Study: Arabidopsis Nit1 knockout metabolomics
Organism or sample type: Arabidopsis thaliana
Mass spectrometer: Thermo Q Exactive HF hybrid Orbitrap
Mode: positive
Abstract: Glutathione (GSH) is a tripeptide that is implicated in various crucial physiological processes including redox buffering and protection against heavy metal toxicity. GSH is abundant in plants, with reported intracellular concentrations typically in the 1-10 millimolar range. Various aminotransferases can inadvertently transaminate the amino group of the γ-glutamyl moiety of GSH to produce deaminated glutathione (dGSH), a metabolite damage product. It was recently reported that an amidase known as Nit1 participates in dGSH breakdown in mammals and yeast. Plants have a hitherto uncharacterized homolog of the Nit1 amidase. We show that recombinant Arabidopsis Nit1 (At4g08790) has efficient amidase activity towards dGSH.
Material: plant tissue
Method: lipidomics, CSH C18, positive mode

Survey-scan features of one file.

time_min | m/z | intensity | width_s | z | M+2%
6.25 | 746.5714 | 8.9e5 | 4 | 1 | -
6.25 | 782.6456 | 6.5e5 | 3 | 1 | -
6.25 | 896.6749 | 6.1e5 | 4 | 1 | -
6.25 | 714.6567 | 5.9e5 | 3 | - | -
6.25 | 144.1750 | 5.1e5 | 27 | - | -
6.26 | 203.1797 | 8.3e5 | 4 | - | -
6.26 | 748.6157 | 7.7e5 | 3 | - | -
6.26 | 475.4308 | 6.6e5 | 4 | - | -
6.26 | 448.8412 | 5.2e5 | 3 | 2 | -
6.27 | 749.6244 | 4.6e6 | 3 | 1 | 17
6.27 | 214.1022 | 1.3e6 | 17 | - | -
6.27 | 543.4934 | 1.1e6 | 5 | 1 | -
6.27 | 214.0995 | 9.3e5 | 13 | - | -
6.27 | 812.6945 | 8.3e5 | 5 | - | -
6.27 | 826.6783 | 7.8e5 | 4 | 1 | -
6.27 | 766.6517 | 7.7e5 | 3 | 1 | -
6.27 | 217.1953 | 7.1e5 | 6 | - | -
6.27 | 866.5899 | 7.0e5 | 8 | 1 | -
6.27 | 759.6773 | 6.4e5 | 4 | - | -
6.27 | 233.1125 | 6.1e5 | 5 | - | -
6.28 | 760.6989 | 2.7e6 | 5 | 1 | 19
6.28 | 739.6294 | 9.3e5 | 7 | - | -
6.28 | 810.6021 | 9.2e5 | 4 | 1 | 19
6.28 | 800.6606 | 6.2e5 | 5 | 1 | -
6.28 | 353.3208 | 4.9e5 | 4 | 1 | -
6.28 | 285.2583 | 4.8e5 | 4 | - | -
6.29 | 907.5305 | 8.5e5 | 6 | - | -
6.31 | 789.6174 | 2.7e6 | 4 | 1 | 17
6.32 | 337.2742 | 4.8e6 | 3 | 1 | 2
6.32 | 738.6258 | 3.0e6 | 7 | - | -
6.32 | 631.4713 | 2.7e6 | 3 | 1 | 11
6.32 | 593.5153 | 2.5e6 | 3 | 1 | -
6.32 | 152.6324 | 1.6e6 | 3 | - | -
6.32 | 152.6365 | 1.1e6 | 3 | - | -
6.32 | 552.5152 | 1.1e6 | 3 | 1 | -
6.32 | 683.4847 | 7.6e5 | 4 | 1 | -
6.32 | 673.4559 | 7.5e5 | 4 | 1 | 40
6.32 | 263.2373 | 7.0e5 | 3 | 1 | -
6.32 | 152.8832 | 6.7e5 | 3 | - | -
6.32 | 753.6197 | 6.4e5 | 5 | 1 | -
6.32 | 191.0707 | 5.8e5 | 2 | - | -
6.32 | 153.8712 | 5.8e5 | 3 | - | -
6.32 | 867.5440 | 1.2e6 | 4 | 1 | 21
6.32 | 271.2426 | 6.2e5 | 5 | 1 | -
6.36 | 931.5963 | 8.0e5 | 3 | 1 | -
6.36 | 796.5748 | 5.3e5 | 6 | 1 | -
6.36 | 536.6141 | 5.3e5 | 4 | - | -
6.37 | 301.1415 | 3.6e6 | 7 | 1 | -
6.37 | 131.1631 | 1.3e6 | 2 | - | -
6.37 | 664.5888 | 1.1e6 | 4 | 1 | -
6.37 | 413.2670 | 8.9e5 | 6 | 1 | -
6.40 | 878.6706 | 1.7e6 | 4 | 1 | 19
6.40 | 856.6892 | 1.5e6 | 5 | 1 | 15
6.40 | 578.5310 | 5.1e5 | 10 | - | -
6.41 | 852.6555 | 2.1e6 | 4 | 1 | 16
6.41 | 794.5689 | 1.8e6 | 3 | 1 | -
6.41 | 798.6028 | 6.8e5 | 4 | 1 | -
6.41 | 816.5503 | 4.9e5 | 4 | 1 | -
6.42 | 830.6734 | 1.8e6 | 4 | 1 | 16
6.42 | 748.6615 | 2.4e6 | 3 | 1 | 17
6.42 | 892.6097 | 1.3e6 | 3 | 1 | 15
6.42 | 407.3681 | 8.1e5 | 4 | 1 | -
6.42 | 866.6652 | 7.8e5 | 4 | 1 | 18
6.42 | 914.5896 | 5.1e5 | 3 | 1 | -
6.43 | 545.5094 | 3.4e6 | 4 | 1 | 11
6.43 | 891.5656 | 2.4e6 | 3 | 1 | -
6.43 | 840.6500 | 1.9e6 | 3 | 1 | 12
6.43 | 753.6185 | 8.3e5 | 3 | 1 | -
6.43 | 1021.6823 | 7.3e5 | 3 | 1 | -
6.43 | 896.6226 | 5.7e5 | 4 | 1 | -
6.44 | 339.3055 | 5.3e5 | 4 | 1 | -
6.45 | 131.1626 | 1.8e6 | 12 | - | -
6.46 | 582.5531 | 1.2e6 | 5 | 1 | -
6.46 | 552.5151 | 1.1e6 | 4 | 1 | 6
6.46 | 662.5721 | 1.0e6 | 4 | 1 | -
6.46 | 223.3819 | 8.7e5 | 4 | - | -
6.46 | 981.6521 | 7.9e5 | 6 | 1 | -
6.46 | 980.6483 | 6.2e5 | 6 | - | -
6.46 | 653.6763 | 6.1e5 | 3 | 1 | -
6.46 | 666.6893 | 5.6e5 | 4 | - | -
6.48 | 892.5356 | 5.2e6 | 4 | - | -
6.48 | 897.5502 | 2.7e6 | 4 | 1 | -
6.48 | 652.6727 | 1.2e6 | 5 | - | -
6.48 | 279.1530 | 6.2e5 | 3 | - | -
6.48 | 1000.7377 | 6.1e5 | 4 | 1 | -
6.48 | 223.6325 | 5.9e5 | 4 | - | -
6.48 | 875.5711 | 4.9e5 | 4 | 1 | -
6.48 | 223.3889 | 4.9e5 | 4 | - | -
6.50 | 768.5789 | 2.2e6 | 3 | 1 | 16
6.50 | 410.7787 | 8.2e5 | 6 | 2 | -
6.50 | 838.6577 | 6.5e5 | 3 | 1 | -
6.51 | 568.4286 | 2.9e6 | 4 | - | -
6.51 | 862.6186 | 1.3e6 | 5 | 1 | 23
6.51 | 773.5339 | 1.1e6 | 3 | 1 | -
6.51 | 796.6106 | 1.1e6 | 3 | 1 | -
6.51 | 619.5305 | 5.7e5 | 3 | 1 | -
6.51 | 892.6056 | 5.3e5 | 7 | - | -
6.52 | 641.5128 | 5.0e6 | 3 | 1 | 12
6.52 | 880.6317 | 1.2e6 | 4 | 1 | 24
6.52 | 664.5889 | 1.1e6 | 3 | 1 | -
6.52 | 536.6144 | 5.2e5 | 3 | 1 | -
6.53 | 854.6652 | 7.9e5 | 4 | 1 | -
6.53 | 781.5818 | 7.3e5 | 4 | 1 | -
6.55 | 165.1278 | 3.4e6 | 4 | 1 | -
6.55 | 696.5924 | 1.9e6 | 4 | 1 | 13
6.55 | 413.2669 | 9.6e5 | 11 | 1 | -
6.55 | 858.6241 | 8.4e5 | 6 | 1 | -
6.55 | 701.5498 | 6.8e5 | 3 | 1 | -
6.56 | 301.1415 | 4.1e6 | 11 | 1 | 2
6.56 | 569.4359 | 3.9e6 | 8 | - | -
6.56 | 737.6226 | 2.4e6 | 4 | 1 | 17
6.56 | 679.4329 | 1.4e6 | 4 | 1 | 13
6.56 | 617.6032 | 6.2e5 | 4 | 1 | -
6.58 | 679.6195 | 4.9e6 | 4 | - | -
6.58 | 760.6994 | 1.0e6 | 4 | 1 | 20
6.58 | 805.6137 | 8.5e5 | 3 | 1 | -
6.58 | 1029.7022 | 7.1e5 | 3 | 1 | -
6.58 | 434.8258 | 6.5e5 | 4 | 2 | -
6.58 | 782.6465 | 6.2e5 | 5 | 1 | -
6.58 | 824.6182 | 2.9e6 | 4 | 1 | 14
6.58 | 800.6581 | 1.8e6 | 5 | 1 | -
6.58 | 570.4398 | 1.8e6 | 8 | 1 | -
6.58 | 131.1627 | 1.6e6 | 5 | - | -
6.58 | 846.6002 | 8.0e5 | 4 | 1 | 23
6.58 | 868.6439 | 5.5e5 | 4 | 1 | -
6.59 | 753.6185 | 7.9e5 | 3 | 1 | 22
6.60 | 702.6026 | 2.5e6 | 6 | 1 | -
6.60 | 748.6616 | 1.6e6 | 4 | 1 | 14
6.60 | 363.2689 | 1.4e6 | 4 | 1 | -
6.60 | 807.5927 | 4.8e5 | 3 | 1 | -
6.61 | 654.6047 | 2.2e6 | 6 | 1 | 14
6.61 | 848.6601 | 1.7e6 | 4 | 1 | 18
6.61 | 826.6782 | 1.2e6 | 4 | 1 | 35
6.61 | 676.5860 | 9.5e5 | 6 | 1 | 8
6.62 | 798.6027 | 4.4e6 | 4 | 1 | 15
6.62 | 562.5359 | 2.1e6 | 4 | 1 | 9
6.62 | 820.5855 | 1.2e6 | 4 | 1 | 14
6.63 | 695.6143 | 1.8e6 | 5 | 1 | -
6.63 | 578.6611 | 1.6e6 | 3 | 1 | 10
6.63 | 580.5466 | 1.5e6 | 4 | 1 | 11
6.63 | 730.6514 | 1.3e6 | 7 | 1 | -
6.63 | 327.3052 | 1.2e6 | 5 | 1 | -
6.63 | 608.5783 | 8.6e5 | 4 | 1 | -
6.63 | 822.6447 | 8.4e5 | 4 | 1 | -
6.63 | 585.5018 | 8.4e5 | 4 | 1 | -
6.63 | 285.2583 | 8.2e5 | 4 | 1 | -
6.63 | 735.6070 | 7.6e5 | 4 | 1 | -
6.63 | 635.6143 | 5.1e5 | 4 | 1 | -
6.65 | 629.5130 | 5.8e5 | 3 | 1 | -
6.65 | 807.6310 | 5.0e5 | 3 | 1 | -
6.66 | 751.5523 | 1.6e6 | 3 | 1 | 12
6.66 | 624.5578 | 1.1e6 | 3 | 1 | -
6.66 | 788.6097 | 7.4e5 | 4 | - | -
6.66 | 258.0980 | 6.1e5 | 60 | - | -
6.67 | 812.6938 | 5.1e6 | 5 | 1 | 19
6.67 | 805.5901 | 1.4e6 | 4 | 1 | -
6.67 | 811.6735 | 1.3e6 | 6 | - | -
6.67 | 847.5754 | 6.0e5 | 3 | - | -
6.67 | 214.0805 | 1.6e6 | 58 | - | -
6.67 | 421.3110 | 5.7e5 | 4 | 1 | -
6.68 | 766.6535 | 2.8e6 | 5 | - | -
6.68 | 475.4311 | 9.7e5 | 4 | 1 | -
6.68 | 599.4833 | 9.6e5 | 4 | 1 | -
6.68 | 205.1227 | 9.0e5 | 5 | - | -
6.68 | 151.0756 | 8.4e5 | 4 | - | -
6.68 | 667.5460 | 8.1e5 | 4 | 1 | 12
6.68 | 271.2426 | 7.2e5 | 5 | - | -
6.68 | 531.4211 | 7.1e5 | 5 | 1 | -
6.68 | 489.3738 | 6.9e5 | 4 | 1 | -
6.68 | 557.4369 | 6.5e5 | 4 | 1 | -
6.68 | 279.1528 | 6.0e5 | 2 | - | -
6.68 | 395.3680 | 5.6e5 | 4 | 1 | -
6.68 | 463.3580 | 5.3e5 | 4 | 1 | -
6.69 | 767.6328 | 3.5e6 | 5 | 1 | 20
6.69 | 191.1070 | 2.4e6 | 5 | 1 | -
6.69 | 131.1626 | 1.6e6 | 7 | - | -
6.69 | 214.1022 | 1.3e6 | 18 | - | -
6.69 | 407.3679 | 1.1e6 | 5 | 1 | -
6.69 | 339.3054 | 8.0e5 | 7 | 1 | -
6.69 | 217.1954 | 7.2e5 | 4 | - | -
6.70 | 214.0743 | 5.7e5 | 18 | - | -
6.70 | 480.5148 | 3.8e6 | 4 | 1 | 7
6.72 | 679.6193 | 4.0e6 | 4 | - | -
6.72 | 892.6864 | 2.7e6 | 7 | 1 | 17
6.72 | 697.6298 | 1.7e6 | 8 | - | -
6.72 | 478.3902 | 1.0e6 | 41 | - | -
6.72 | 708.6514 | 9.5e5 | 4 | 1 | -
6.72 | 543.4935 | 5.5e5 | 4 | - | -
6.72 | 816.6487 | 5.3e5 | 4 | 1 | -
6.72 | 475.4152 | 5.2e6 | 3 | 1 | 7
6.72 | 576.5365 | 5.0e6 | 4 | 1 | 8
6.72 | 812.6192 | 2.7e6 | 3 | 1 | 18
6.72 | 419.3526 | 2.0e6 | 3 | 1 | 4
6.72 | 569.4355 | 1.2e6 | 4 | 1 | -
6.72 | 137.1235 | 7.2e5 | 3 | - | -
6.72 | 137.1269 | 4.8e5 | 3 | - | -
6.73 | 531.4779 | 1.4e6 | 3 | 1 | -
6.73 | 165.1277 | 6.2e5 | 4 | - | -
6.74 | 682.6360 | 5.0e6 | 5 | 1 | 12
6.74 | 698.6319 | 1.4e6 | 6 | 1 | 7
6.74 | 730.6515 | 6.7e5 | 4 | - | -
6.74 | 886.6932 | 5.4e5 | 4 | 1 | 18
6.77 | 907.5959 | 2.5e6 | 4 | 1 | 17
6.77 | 891.5414 | 6.6e5 | 3 | 1 | -
6.77 | 751.5522 | 5.8e5 | 4 | - | -
6.77 | 586.5418 | 1.8e6 | 4 | 1 | -
6.77 | 551.5040 | 1.1e6 | 3 | 1 | -
6.77 | 188.0551 | 6.5e5 | 59 | - | -
6.78 | 591.4972 | 2.4e6 | 3 | 1 | 9
6.78 | 131.1626 | 1.7e6 | 13 | - | -
6.80 | 324.2175 | 3.8e6 | 56 | 1 | -
6.80 | 436.3428 | 9.4e5 | 26 | 1 | -
6.81 | 751.6392 | 1.0e6 | 4 | - | -
6.81 | 791.6319 | 8.2e5 | 4 | 1 | 24
6.81 | 579.5833 | 7.5e5 | 4 | 1 | -
6.81 | 787.6805 | 5.5e5 | 4 | 1 | -
6.81 | 456.4210 | 5.4e5 | 4 | 1 | -
6.83 | 752.6432 | 5.5e5 | 4 | - | -
6.84 | 617.5126 | 3.8e6 | 3 | 1 | 10
6.84 | 748.6615 | 1.7e6 | 3 | 1 | 19
6.84 | 693.5654 | 1.2e6 | 4 | 1 | 13
6.84 | 550.6297 | 9.6e5 | 3 | 1 | -
6.84 | 552.4333 | 8.6e5 | 5 | - | -
6.84 | 640.5890 | 8.1e5 | 3 | 1 | -
6.84 | 753.6161 | 6.0e5 | 3 | 1 | -
6.84 | 800.6565 | 5.0e5 | 5 | 1 | -
6.85 | 894.6207 | 3.0e6 | 5 | 1 | 18
6.85 | 749.6239 | 1.2e6 | 4 | 1 | -
6.85 | 916.6032 | 1.1e6 | 6 | 1 | 14
6.85 | 869.6836 | 8.9e5 | 4 | - | -
6.85 | 796.6098 | 8.1e5 | 3 | 1 | -
6.85 | 688.6092 | 6.8e5 | 6 | 1 | -
6.85 | 577.5196 | 6.6e5 | 3 | 1 | -
6.85 | 1049.7135 | 6.0e5 | 3 | 1 | 27
6.85 | 767.6343 | 5.3e5 | 3 | 1 | -
6.85 | 784.6617 | 1.6e6 | 4 | 1 | -
6.86 | 842.6653 | 2.4e6 | 4 | - | -
6.86 | 411.7864 | 8.1e5 | 13 | - | -
6.86 | 1024.7056 | 5.1e5 | 4 | - | -
6.88 | 664.6254 | 3.7e6 | 3 | 1 | 11
6.88 | 732.6672 | 3.7e6 | 3 | 1 | 15
6.88 | 191.1070 | 1.7e6 | 3 | 1 | -
6.88 | 686.6077 | 1.7e6 | 3 | 1 | -
6.88 | 737.6227 | 1.6e6 | 3 | 1 | 17
6.88 | 679.6195 | 1.5e6 | 3 | - | -
6.88 | 714.6568 | 1.4e6 | 3 | 1 | -
6.88 | 843.6685 | 1.2e6 | 4 | - | -
6.88 | 424.7943 | 1.1e6 | 7 | - | -
6.88 | 1023.7001 | 1.1e6 | 4 | - | -
6.88 | 848.5818 | 8.2e5 | 6 | 1 | -
6.88 | 1002.7548 | 7.7e5 | 3 | 1 | 22
6.88 | 760.6990 | 7.5e5 | 3 | 1 | 23
6.88 | 876.7045 | 6.2e5 | 3 | 1 | -
6.88 | 822.5660 | 5.4e5 | 8 | 1 | -
6.88 | 976.7390 | 5.3e5 | 3 | 1 | 31
6.89 | 638.6095 | 1.9e6 | 4 | 1 | 10
6.89 | 617.6033 | 1.1e6 | 4 | 1 | -
6.89 | 660.5917 | 7.0e5 | 4 | 1 | -
6.91 | 425.2960 | 8.3e5 | 7 | - | -
6.93 | 857.6285 | 1.1e6 | 4 | 1 | 25
6.93 | 564.6453 | 9.0e5 | 4 | 1 | -
6.93 | 682.6363 | 7.0e5 | 4 | 1 | -
6.93 | 850.6758 | 1.2e6 | 4 | 1 | 99
6.93 | 828.6940 | 8.2e5 | 4 | 1 | 15
6.93 | 656.6199 | 7.1e5 | 4 | 1 | -
6.94 | 214.1022 | 1.2e6 | 9 | - | -
6.95 | 214.0744 | 5.6e5 | 21 | - | -
6.95 | 887.5699 | 1.0e6 | 3 | 1 | 23
6.96 | 901.5491 | 2.4e6 | 4 | 1 | 29
6.98 | 131.1631 | 1.5e6 | 2 | - | -
6.98 | 413.2669 | 1.3e6 | 28 | - | -
6.98 | 666.6055 | 9.5e5 | 4 | - | -
6.98 | 923.5312 | 5.5e5 | 4 | 1 | -
6.98 | 659.5025 | 5.3e5 | 4 | - | -
7.01 | 848.6166 | 2.9e6 | 4 | 1 | 12
7.01 | 821.6812 | 1.1e6 | 7 | - | -
7.01 | 648.5364 | 1.1e6 | 4 | 1 | 7
7.01 | 870.5983 | 9.8e5 | 2 | - | -
7.03 | 214.1021 | 1.3e6 | 11 | - | -
7.03 | 281.1655 | 8.2e5 | 61 | - | -
7.03 | 247.1670 | 5.3e5 | 60 | - | -
7.04 | 494.5305 | 1.7e6 | 3 | 1 | -
7.04 | 822.6833 | 8.3e5 | 7 | - | -
7.04 | 906.7016 | 7.4e5 | 4 | 1 | 20
7.05 | 816.7245 | 4.2e6 | 6 | 1 | 17
7.05 | 200.0741 | 8.1e5 | 59 | - | -
7.05 | 882.6446 | 6.6e5 | 3 | 1 | 30
7.06 | 822.6005 | 4.4e6 | 4 | 1 | -
7.06 | 700.6472 | 6.5e5 | 4 | - | -
7.08 | 880.6864 | 2.5e6 | 4 | 1 | 14
7.08 | 1049.7137 | 2.0e6 | 4 | 1 | 21
7.08 | 858.7048 | 1.9e6 | 4 | 1 | 15
7.08 | 868.6817 | 1.5e6 | 4 | 1 | 17
7.08 | 844.5821 | 1.2e6 | 4 | 1 | 19
7.08 | 824.6075 | 5.4e5 | 4 | 1 | -
7.08 | 1044.7580 | 5.3e5 | 4 | 1 | -
7.08 | 679.6192 | 2.0e6 | 3 | 1 | 15
7.08 | 236.1680 | 1.8e6 | 59 | - | -
7.08 | 697.6295 | 1.1e6 | 4 | 1 | 21
7.08 | 737.6228 | 1.0e6 | 3 | 1 | 21
7.08 | 426.3040 | 1.0e6 | 3 | - | -
7.08 | 806.5350 | 9.2e5 | 5 | 1 | -
7.08 | 732.6662 | 5.7e5 | 3 | 1 | -
7.08 | 769.4879 | 5.2e5 | 10 | 1 | -
7.11 | 798.6412 | 3.3e6 | 6 | 1 | -
7.11 | 789.6167 | 2.8e6 | 4 | 1 | 15
7.11 | 749.6237 | 2.0e6 | 4 | 1 | 16
7.11 | 803.5968 | 1.7e6 | 5 | 1 | 28
7.11 | 1024.7602 | 7.8e5 | 4 | 1 | 41
7.11 | 812.6934 | 7.6e5 | 4 | 1 | -
7.11 | 767.6354 | 5.0e5 | 4 | 1 | -
7.11 | 746.6103 | 1.4e6 | 4 | - | -
7.11 | 411.7866 | 5.0e5 | 4 | 2 | -
7.11 | 617.6035 | 4.9e5 | 3 | 1 | -
7.13 | 801.7330 | 2.5e6 | 6 | - | -
7.13 | 828.7617 | 1.6e6 | 4 | 1 | 22
7.13 | 638.6574 | 5.1e5 | 4 | - | -
7.14 | 615.5808 | 8.4e5 | 4 | 1 | -
7.15 | 434.8257 | 6.2e5 | 5 | - | -
7.15 | 805.6850 | 4.7e6 | 6 | 1 | 19
7.15 | 765.6920 | 4.3e6 | 6 | 1 | 19
7.15 | 800.7295 | 3.9e6 | 7 | - | -
7.15 | 680.7044 | 1.2e6 | 3 | 1 | 15
7.15 | 802.7368 | 7.5e5 | 7 | - | -
7.19 | 845.6279 | 1.7e6 | 3 | 1 | -
7.19 | 818.2272 | 5.0e5 | 3 | 1 | 65
7.20 | 470.4364 | 3.8e6 | 4 | 1 | -
7.20 | 425.8019 | 1.8e6 | 4 | 2 | -
7.20 | 688.6234 | 7.5e5 | 3 | 1 | -
7.20 | 279.1528 | 7.2e5 | 12 | - | -
7.20 | 840.6729 | 4.5e6 | 3 | 1 | 16
7.20 | 666.6405 | 3.1e6 | 2 | 1 | 10
7.20 | 640.6243 | 2.1e6 | 3 | 1 | -
7.20 | 810.6776 | 1.7e6 | 3 | 1 | 21
7.20 | 448.8411 | 1.3e6 | 3 | 2 | -
7.20 | 896.6746 | 1.2e6 | 3 | 1 | -
7.20 | 886.6549 | 1.1e6 | 3 | 1 | -
7.20 | 209.0810 | 7.8e5 | 3 | - | -
7.20 | 678.6413 | 6.8e5 | 3 | 1 | -
7.20 | 191.0706 | 6.4e5 | 3 | - | -
7.20 | 1052.7789 | 5.1e5 | 3 | 1 | -
7.20 | 271.2425 | 4.9e5 | 3 | - | -
7.21 | 765.6172 | 2.3e6 | 3 | 1 | 23
7.21 | 708.6516 | 1.3e6 | 3 | 1 | -
7.21 | 852.6492 | 9.4e5 | 3 | 1 | -
7.21 | 704.6174 | 9.3e5 | 2 | 1 | -
7.21 | 764.6364 | 6.0e5 | 3 | - | -
7.21 | 407.3677 | 5.3e5 | 3 | - | -
7.23 | 841.9272 | 7.9e5 | 3 | - | -
7.23 | 1044.7714 | 6.7e5 | 3 | 1 | -
7.24 | 218.1472 | 4.3e6 | 6 | - | -
7.24 | 856.5500 | 1.1e6 | 5 | 1 | -
7.24 | 870.5659 | 1.1e6 | 6 | - | -
7.24 | 812.5604 | 9.7e5 | 4 | - | -
7.24 | 909.5283 | 7.3e5 | 4 | - | -
7.25 | 840.9537 | 8.5e5 | 5 | - | -
7.25 | 304.2079 | 7.2e5 | 7 | - | -
7.26 | 784.5488 | 8.2e5 | 2 | - | -
7.26 | 872.0551 | 7.5e5 | 3 | 1 | -
7.27 | 141.0007 | 4.1e6 | 118 | 1 | -
7.27 | 876.5899 | 8.8e5 | 5 | - | -
7.27 | 871.1163 | 8.6e5 | 4 | 1 | -
7.27 | 851.6000 | 6.1e5 | 2 | - | -
7.28 | 978.7542 | 1.5e6 | 3 | 1 | 19
7.29 | 828.6914 | 1.7e6 | 4 | 1 | -
7.30 | 868.6462 | 1.6e6 | 3 | 1 | -
7.30 | 850.5981 | 9.9e5 | 3 | - | -
7.30 | 593.2771 | 8.2e5 | 7 | - | -
7.30 | 575.5051 | 7.6e5 | 3 | - | -
7.32 | 882.6443 | 4.0e6 | 3 | 1 | 25
7.32 | 747.6814 | 3.1e6 | 4 | 1 | 18
7.32 | 620.5771 | 1.4e6 | 3 | 1 | -
7.32 | 704.6172 | 8.5e5 | 3 | 1 | -
7.32 | 426.3038 | 8.1e5 | 6 | - | -
7.32 | 800.7284 | 6.2e5 | 4 | 1 | -
7.32 | 840.6467 | 1.7e6 | 3 | 1 | -
7.32 | 805.6847 | 1.4e6 | 4 | 1 | -
7.32 | 904.6259 | 6.2e5 | 3 | 1 | -
7.32 | 765.6911 | 6.0e5 | 3 | 1 | -
7.32 | 720.6311 | 5.0e5 | 2 | 1 | -
7.33 | 214.0996 | 9.2e5 | 4 | - | -
7.33 | 214.0744 | 5.8e5 | 6 | - | -
7.34 | 131.1626 | 1.8e6 | 18 | - | -
7.34 | 920.7175 | 9.3e5 | 4 | 1 | -
7.35 | 214.0804 | 1.2e6 | 5 | - | -
7.35 | 214.1020 | 1.1e6 | 7 | - | -
7.35 | 236.0741 | 9.4e5 | 9 | - | -
7.35 | 214.1057 | 4.9e5 | 5 | - | -
7.36 | 788.6050 | 3.1e6 | 5 | - | -
7.36 | 898.7358 | 1.5e6 | 7 | 1 | 18
7.36 | 608.5416 | 1.2e6 | 5 | 1 | 13
7.36 | 553.6046 | 8.5e5 | 3 | 1 | -
7.36 | 530.5283 | 8.0e5 | 3 | 1 | -
7.36 | 721.5971 | 7.4e5 | 3 | 1 | -
7.36 | 836.6150 | 6.9e5 | 3 | 1 | -
7.36 | 229.1226 | 6.9e5 | 3 | - | -
7.36 | 764.6358 | 5.1e5 | 4 | - | -
7.37 | 595.6512 | 2.0e6 | 3 | 1 | 8
7.37 | 325.2210 | 6.3e5 | 8 | - | -
7.38 | 787.6015 | 5.0e6 | 6 | - | -
